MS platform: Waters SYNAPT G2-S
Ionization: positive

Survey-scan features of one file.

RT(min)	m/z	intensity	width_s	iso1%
6.43	156.036	2.9e2	6	-
6.43	111.961	2.1e2	6	-
6.43	137.035	1.5e2	3	-
6.43	279.863	1.3e2	5	-
6.43	121.022	9.0e1	5	-
6.44	130.002	1.4e2	19	-
6.44	152.973	1.4e2	3	-
6.44	92.959	8.6e1	4	-
6.45	181.103	1.7e2	9	-
6.45	127.949	1.3e2	9	-
6.45	98.978	1.2e2	19	-
6.46	429.249	1.8e2	6	-
6.46	99.961	1.8e2	10	-
6.46	124.949	1.7e2	27	-
6.47	409.186	2.8e2	5	-
6.47	209.921	2.1e2	4	-
6.47	170.090	1.9e2	8	-
6.47	192.935	1.3e2	9	-
6.49	409.190	3.3e2	6	-
6.49	394.221	1.9e2	5	-
6.50	140.063	1.6e2	9	-
6.50	145.029	1.3e2	21	-
6.51	173.073	4.2e2	15	-
6.51	127.973	3.1e2	9	-
6.51	214.914	2.9e2	12	-
6.51	135.984	1.9e2	17	-
6.51	125.100	1.3e2	10	-
6.51	97.951	1.3e2	9	-
6.51	195.998	1.2e2	12	-
6.51	155.064	1.2e2	7	-
6.51	312.328	7.8e1	8	-
6.53	157.996	1.6e2	11	-
6.53	214.109	1.4e2	9	-
6.53	173.043	1.2e2	11	-
6.56	174.179	3.5e2	7	-
6.56	89.932	2.8e2	10	-
6.56	217.127	1.6e2	20	-
6.56	247.890	1.5e2	7	-
6.58	114.963	2.9e2	5	-
6.58	172.128	2.5e2	9	-
6.58	174.123	1.9e2	5	-
6.58	118.058	1.7e2	8	-
6.58	117.926	9.8e1	10	-
6.59	199.145	3.2e2	10	-
6.59	112.960	7.8e1	10	-
6.60	112.948	3.3e2	6	-
6.60	231.116	1.4e2	4	-
6.62	197.124	2.8e2	8	-
6.62	158.956	1.9e2	24	-
6.62	97.984	1.4e2	7	-
6.62	307.856	1.3e2	13	-
6.62	133.921	1.2e2	15	-
6.62	134.935	1.2e2	4	-
6.63	131.944	1.8e2	21	-
6.63	236.934	1.5e2	7	-
6.63	268.913	1.5e2	20	-
6.63	193.160	1.4e2	5	-
6.65	174.144	1.8e2	36	-
6.65	229.138	1.5e2	11	-
6.66	281.098	2.4e2	21	-
6.68	144.074	2.4e2	9	-
6.68	275.143	2.0e2	5	-
6.68	233.072	1.9e2	10	-
6.68	138.966	1.6e2	13	-
6.68	284.237	1.3e2	4	-
6.68	511.285	1.2e2	8	-
6.68	192.141	1.0e2	10	-
6.69	245.134	3.0e2	8	-
6.69	137.957	2.4e2	8	-
6.69	182.956	2.3e2	10	-
6.69	413.274	2.3e2	10	-
6.69	278.097	1.8e2	5	-
6.71	209.923	1.9e2	5	-
6.71	181.928	1.9e2	10	-
6.71	201.882	1.6e2	31	-
6.71	230.884	1.5e2	5	-
6.71	152.974	1.3e2	16	-
6.71	197.122	1.2e2	8	-
6.71	136.105	5.4e1	9	-
6.72	100.950	2.9e2	7	-
6.72	181.926	2.5e2	20	-
6.72	179.058	1.5e2	10	-
6.72	175.105	1.4e2	10	-
6.72	416.260	1.0e2	8	-
6.73	460.318	2.2e2	7	-
6.73	135.986	1.4e2	18	-
6.73	309.940	1.4e2	8	-
6.73	236.935	1.3e2	9	-
6.73	279.866	1.1e2	9	-
6.77	371.234	1.3e2	7	-
6.77	284.232	9.8e1	12	-
6.77	313.906	8.4e1	8	-
6.79	251.123	2.1e2	11	-
6.79	119.079	1.1e2	12	-
6.80	114.084	2.4e2	6	-
6.80	138.984	1.9e2	10	-
6.80	142.956	1.2e2	4	-
6.82	138.980	1.8e2	11	-
6.82	124.079	9.0e1	5	-
6.83	141.977	3.6e2	6	-
